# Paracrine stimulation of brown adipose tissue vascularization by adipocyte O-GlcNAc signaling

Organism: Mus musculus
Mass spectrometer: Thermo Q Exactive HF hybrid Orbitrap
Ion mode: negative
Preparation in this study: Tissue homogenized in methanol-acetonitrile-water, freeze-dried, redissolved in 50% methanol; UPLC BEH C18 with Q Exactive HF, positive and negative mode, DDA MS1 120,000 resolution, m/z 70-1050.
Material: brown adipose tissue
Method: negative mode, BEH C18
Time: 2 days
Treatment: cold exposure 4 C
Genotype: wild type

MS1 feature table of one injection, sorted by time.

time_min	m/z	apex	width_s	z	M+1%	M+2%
10.19	151.040	1.6e4	13	-	-	-
10.20	248.960	2.5e5	7	1	5	-
10.20	301.238	1.8e5	3	1	16	-
10.20	174.956	8.5e4	21	-	-	-
10.20	384.935	4.0e4	8	-	-	-
10.20	511.472	3.6e4	3	-	-	-
10.20	361.236	3.4e4	3	-	-	-
10.20	552.366	3.4e4	3	-	-	-
10.20	642.363	3.1e4	3	-	-	-
10.20	693.551	3.1e4	4	-	-	-
10.20	810.529	2.2e4	14	-	-	-
10.20	442.166	2.2e4	3	-	-	-
10.20	452.922	1.9e4	3	-	-	-
10.20	369.213	1.8e4	3	-	-	-
10.20	473.311	1.8e4	3	-	-	-
10.20	339.254	1.5e4	8	-	-	-
10.21	450.299	6.0e4	3	-	-	-
10.21	736.494	2.8e4	4	1	46	-
10.21	585.357	2.7e4	3	-	-	-
10.21	967.573	2.5e4	13	-	-	-
10.21	232.987	1.4e4	9	-	-	-
10.21	380.273	1.4e4	10	-	-	-
10.22	541.458	3.5e5	3	1	30	-
10.22	465.298	2.2e5	4	1	23	-
10.22	531.429	1.1e5	3	-	-	-
10.22	374.239	9.8e4	3	-	-	-
10.22	441.223	5.9e4	3	-	-	-
10.22	558.449	4.4e4	3	-	-	-
10.22	221.155	4.2e4	15	-	-	-
10.22	533.426	3.1e4	3	-	-	-
10.23	423.251	7.5e4	3	-	-	-
10.23	605.384	2.8e4	3	-	-	-
10.23	157.012	1.8e4	3	-	-	-
10.24	558.334	2.9e4	4	-	-	-
10.24	442.353	2.1e4	3	-	-	-
10.24	209.067	1.8e4	14	-	-	-
10.25	130.051	2.9e4	175	-	-	-
10.25	104.954	2.4e4	13	-	-	-
10.26	393.172	4.3e4	14	-	-	-
10.26	137.036	3.4e4	89	-	-	-
